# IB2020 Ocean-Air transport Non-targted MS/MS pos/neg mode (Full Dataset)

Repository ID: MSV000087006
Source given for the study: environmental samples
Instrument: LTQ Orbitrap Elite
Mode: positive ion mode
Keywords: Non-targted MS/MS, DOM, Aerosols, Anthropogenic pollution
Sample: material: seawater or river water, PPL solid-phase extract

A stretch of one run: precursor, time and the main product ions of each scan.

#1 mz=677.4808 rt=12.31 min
M/Z | Abundance
676.4664 | 0.02
677.4778 | 1.00

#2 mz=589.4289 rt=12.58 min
M/Z | Abundance
588.3120 | 0.03
588.4039 | 0.01
589.4257 | 1.00

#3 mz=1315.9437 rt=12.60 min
M/Z | Abundance
123.9587 | 0.03
217.9943 | 0.03
279.7755 | 0.03
308.7253 | 0.03
315.6991 | 0.03
506.3758 | 0.03
545.1270 | 0.03
652.1959 | 0.03
807.7932 | 0.03
827.4411 | 0.03
898.1347 | 0.03
1108.5028 | 0.03
1274.5770 | 0.03
1315.9343 | 1.00

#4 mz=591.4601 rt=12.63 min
M/Z | Abundance
590.4298 | 0.47
591.4568 | 1.00

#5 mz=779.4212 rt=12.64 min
M/Z | Abundance
62.9311 | 0.51
63.9355 | 0.50
104.0811 | 0.58
105.9711 | 0.49
186.1222 | 0.54
220.1194 | 0.62
296.1382 | 0.52
374.8989 | 0.60
446.6555 | 0.52
488.5535 | 0.58
604.7269 | 0.56
659.4579 | 1.00
660.4660 | 0.79
674.8293 | 0.54

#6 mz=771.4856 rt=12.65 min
M/Z | Abundance
493.2578 | 0.02
566.2864 | 0.35
567.2943 | 1.00
568.2977 | 0.02

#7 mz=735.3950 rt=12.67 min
M/Z | Abundance
74.0219 | 0.43
95.9001 | 0.47
127.1166 | 0.55
212.0105 | 0.56
278.9543 | 0.44
291.9135 | 0.75
300.2496 | 0.54
340.8632 | 0.46
353.9149 | 0.48
359.0775 | 0.47
535.1352 | 0.46
563.6687 | 0.51
577.5850 | 0.46
615.4388 | 1.00

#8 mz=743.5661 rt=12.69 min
M/Z | Abundance
709.5573 | 0.02
743.5612 | 1.00

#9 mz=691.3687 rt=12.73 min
M/Z | Abundance
96.9211 | 0.45
103.0908 | 0.49
123.9600 | 0.50
182.8292 | 0.45
203.1999 | 0.46
210.7739 | 0.49
286.6865 | 0.50
441.0569 | 0.48
571.4099 | 1.00
583.9299 | 0.48

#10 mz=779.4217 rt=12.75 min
M/Z | Abundance
55.9759 | 0.35
137.9218 | 0.42
178.8083 | 0.44
308.0675 | 0.54
323.1501 | 0.40
340.9795 | 0.37
383.6712 | 0.40
405.8273 | 0.39
595.1509 | 0.46
651.5250 | 0.40
659.4640 | 1.00
687.8039 | 0.39
770.6381 | 0.42

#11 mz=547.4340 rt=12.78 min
M/Z | Abundance
546.4046 | 0.21
547.4319 | 1.00

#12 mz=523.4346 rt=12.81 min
M/Z | Abundance
270.2779 | 0.01
312.2888 | 0.01
385.2910 | 0.02
506.4900 | 0.01
523.4311 | 1.00

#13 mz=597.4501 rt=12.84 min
M/Z | Abundance
339.2495 | 0.10
340.2525 | 0.02
341.2652 | 0.44
342.2685 | 0.10
597.4481 | 1.00

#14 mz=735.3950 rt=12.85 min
M/Z | Abundance
124.0544 | 0.53
170.9363 | 0.63
193.2232 | 0.65
198.1662 | 0.92
224.2725 | 0.51
226.9160 | 0.59
251.0779 | 0.62
256.0934 | 0.60
615.4349 | 1.00
634.2979 | 0.50
644.7646 | 0.50
659.8997 | 0.55
714.6457 | 0.53

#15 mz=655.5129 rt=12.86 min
M/Z | Abundance
655.5096 | 1.00

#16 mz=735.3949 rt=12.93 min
M/Z | Abundance
78.9084 | 0.45
97.0357 | 0.47
102.1368 | 0.48
222.2336 | 0.52
384.3023 | 0.54
434.8406 | 0.58
489.2727 | 1.00
654.2784 | 0.52
681.6753 | 0.59

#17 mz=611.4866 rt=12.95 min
M/Z | Abundance
611.4834 | 1.00

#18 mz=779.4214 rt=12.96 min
M/Z | Abundance
65.0027 | 0.01
122.9765 | 0.01
214.0117 | 0.01
327.3008 | 0.01
388.6686 | 0.01
449.7370 | 0.01
476.5655 | 0.01
540.7359 | 0.01
604.8423 | 0.01
616.0560 | 0.01
659.4633 | 0.02
660.4641 | 0.02
672.9889 | 0.01
779.4185 | 1.00

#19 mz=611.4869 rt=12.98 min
M/Z | Abundance
611.4837 | 1.00

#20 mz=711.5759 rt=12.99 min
M/Z | Abundance
164.0075 | 0.01
255.2321 | 0.01
311.2946 | 0.01
385.1416 | 0.01
385.2904 | 0.01
711.5731 | 1.00

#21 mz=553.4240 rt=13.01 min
M/Z | Abundance
295.2235 | 0.05
296.2268 | 0.01
297.1833 | 0.02
297.2392 | 0.14
298.2427 | 0.02
553.4246 | 1.00

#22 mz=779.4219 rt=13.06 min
M/Z | Abundance
79.9141 | 0.01
81.0098 | 0.01
104.0733 | 0.01
127.1149 | 0.01
133.8794 | 0.01
143.0441 | 0.01
161.0158 | 0.01
341.8639 | 0.01
535.8962 | 0.01
556.5588 | 0.01
659.4510 | 0.03
663.4665 | 0.01
761.6285 | 0.01
779.4176 | 1.00

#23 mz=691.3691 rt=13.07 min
M/Z | Abundance
75.8883 | 0.18
149.8676 | 0.16
198.9947 | 0.15
300.8527 | 0.26
309.2785 | 0.75
354.9609 | 0.16
414.1898 | 0.17
430.2276 | 0.16
479.1947 | 0.15
482.9217 | 0.16
525.8778 | 0.16
571.4128 | 1.00
572.4160 | 0.51

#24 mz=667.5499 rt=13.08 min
M/Z | Abundance
462.0622 | 0.01
580.1556 | 0.01
661.9722 | 0.01
667.5460 | 1.00

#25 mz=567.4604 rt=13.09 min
M/Z | Abundance
567.4581 | 1.00

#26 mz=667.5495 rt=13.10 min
M/Z | Abundance
114.0347 | 0.01
176.0380 | 0.01
515.2725 | 0.01
551.2861 | 0.01
551.3759 | 0.01
667.5459 | 1.00

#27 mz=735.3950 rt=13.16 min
M/Z | Abundance
88.9789 | 0.41
99.9035 | 0.43
145.1331 | 0.47
159.0902 | 0.45
166.1734 | 0.60
177.8517 | 0.46
295.8942 | 0.51
336.8058 | 0.54
341.2443 | 0.43
427.7682 | 0.43
457.2473 | 0.46
518.2560 | 0.43
615.4355 | 1.00
667.7396 | 0.44

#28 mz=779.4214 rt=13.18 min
M/Z | Abundance
107.0411 | 0.01
136.9877 | 0.01
194.0618 | 0.01
243.7419 | 0.01
288.8730 | 0.01
308.2932 | 0.01
367.0773 | 0.01
374.8852 | 0.01
436.6646 | 0.01
659.4633 | 0.02
660.4687 | 0.02
661.0728 | 0.01
739.3634 | 0.01
779.4172 | 1.00

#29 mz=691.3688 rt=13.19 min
M/Z | Abundance
251.8763 | 0.01
309.2778 | 0.02
571.4160 | 0.03
572.4167 | 0.02
665.7751 | 0.01
691.3658 | 1.00

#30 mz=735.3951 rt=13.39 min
M/Z | Abundance
67.9728 | 0.01
68.0913 | 0.01
108.8741 | 0.01
168.9700 | 0.01
217.2366 | 0.01
266.3280 | 0.01
285.2254 | 0.01
423.5080 | 0.01
460.8398 | 0.01
615.4387 | 0.02
641.3746 | 0.01
694.4080 | 0.01
721.7062 | 0.01
735.3931 | 1.00

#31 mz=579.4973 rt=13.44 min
M/Z | Abundance
579.4952 | 1.00

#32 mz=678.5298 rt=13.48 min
M/Z | Abundance
297.2793 | 0.03
309.2778 | 0.04
311.2938 | 0.02
341.2677 | 0.02
374.2655 | 0.03
375.2692 | 0.04
384.2804 | 0.03
392.2759 | 1.00
393.2793 | 0.95
394.2820 | 0.17
399.3066 | 0.02
660.5063 | 0.03
661.5192 | 0.09
678.5347 | 0.55

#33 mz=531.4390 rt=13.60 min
M/Z | Abundance
339.2494 | 0.40
340.2528 | 0.03
341.2650 | 0.22
342.2673 | 0.02
531.4407 | 1.00

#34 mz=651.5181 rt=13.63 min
M/Z | Abundance
97.9879 | 0.01
98.9379 | 0.01
262.7375 | 0.01
283.2601 | 0.02
297.2776 | 0.11
309.2788 | 0.02
311.2934 | 0.11
351.2326 | 0.01
383.2755 | 0.23
384.2788 | 0.07
385.2934 | 0.01
476.1518 | 0.01
649.2565 | 0.01
651.5148 | 1.00

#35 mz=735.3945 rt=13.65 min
M/Z | Abundance
341.2655 | 0.01
440.2860 | 0.01
463.6774 | 0.01
615.4420 | 0.02
616.4347 | 0.01
695.0170 | 0.01
735.3914 | 1.00

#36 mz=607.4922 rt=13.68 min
M/Z | Abundance
311.2180 | 0.01
339.2498 | 0.14
340.2527 | 0.02
341.2646 | 0.01
607.4888 | 1.00

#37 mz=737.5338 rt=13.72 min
M/Z | Abundance
63.9741 | 0.36
66.9685 | 0.41
75.1096 | 0.34
75.8824 | 0.34
116.0930 | 0.37
176.1094 | 0.57
268.7386 | 0.38
333.2370 | 1.00
334.7756 | 0.38
380.9062 | 0.39
427.2775 | 0.78
551.4117 | 0.43
616.4396 | 0.40
618.4039 | 0.37

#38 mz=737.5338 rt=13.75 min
M/Z | Abundance
99.9794 | 0.29
104.0027 | 0.26
121.9421 | 0.30
134.0571 | 0.30
197.8287 | 0.26
207.0960 | 0.29
212.8115 | 0.25
232.0386 | 0.26
333.2404 | 1.00
376.2281 | 0.28
427.2782 | 0.78
577.1307 | 0.30
616.4432 | 0.50
647.0490 | 0.39

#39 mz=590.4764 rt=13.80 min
M/Z | Abundance
281.2928 | 0.01
295.2224 | 0.01
297.2367 | 0.01
309.3246 | 0.01
311.2529 | 0.01
333.2382 | 0.01
335.2536 | 0.02
348.2497 | 0.19
349.2519 | 0.03
362.2653 | 0.07
363.2681 | 0.02
469.3449 | 0.01
590.4774 | 1.00

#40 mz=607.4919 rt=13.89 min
M/Z | Abundance
339.2496 | 0.16
340.2532 | 0.03
341.2662 | 0.01
607.4890 | 1.00

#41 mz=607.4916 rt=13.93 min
M/Z | Abundance
121.0454 | 0.01
311.2186 | 0.01
339.2495 | 0.07
353.2547 | 0.01
358.1850 | 0.01
379.1829 | 0.01
607.4875 | 1.00

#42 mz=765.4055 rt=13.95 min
M/Z | Abundance
86.9426 | 0.01
95.0855 | 0.01
97.0644 | 0.01
111.0427 | 0.01
127.1042 | 0.01
164.0082 | 0.01
365.8906 | 0.01
403.8717 | 0.01
467.0331 | 0.01
471.2036 | 0.01
482.8758 | 0.01
541.0221 | 0.02
552.9554 | 0.01
765.4024 | 1.00

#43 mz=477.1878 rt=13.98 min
M/Z | Abundance
393.1098 | 0.03
395.1280 | 0.05
407.1148 | 0.03
411.1266 | 0.15
413.1416 | 0.08
429.1353 | 0.03
431.1529 | 0.42
434.1377 | 0.03
436.1583 | 0.04
449.1635 | 1.00
454.1684 | 0.24
467.1700 | 0.02
472.1803 | 0.18

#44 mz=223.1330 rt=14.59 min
M/Z | Abundance
107.0849 | 0.19
117.0542 | 1.00
121.1006 | 0.26
135.0801 | 0.20
145.1007 | 0.35
149.0956 | 0.64
149.1320 | 0.20
163.0752 | 0.38
163.1113 | 0.61
163.1474 | 0.28
177.1269 | 0.27
191.1061 | 0.74
205.1211 | 0.44
205.1580 | 0.31

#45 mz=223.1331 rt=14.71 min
M/Z | Abundance
117.0540 | 1.00
121.1003 | 0.22
135.0802 | 0.19
145.1006 | 0.37
149.0954 | 0.56
149.1315 | 0.22
163.0748 | 0.44
163.1111 | 0.70
163.1472 | 0.25
177.1267 | 0.28
191.1058 | 0.77
205.0848 | 0.21
205.1211 | 0.50
205.1571 | 0.33

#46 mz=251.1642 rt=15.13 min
M/Z | Abundance
89.0592 | 0.09
173.1321 | 0.10
177.0907 | 0.10
177.1264 | 0.15
191.1062 | 0.17
191.1423 | 0.17
195.1012 | 0.25
205.1214 | 0.10
219.0996 | 0.09
219.1373 | 0.23
233.1160 | 0.09
233.1531 | 0.20
233.1887 | 0.09
251.1614 | 1.00
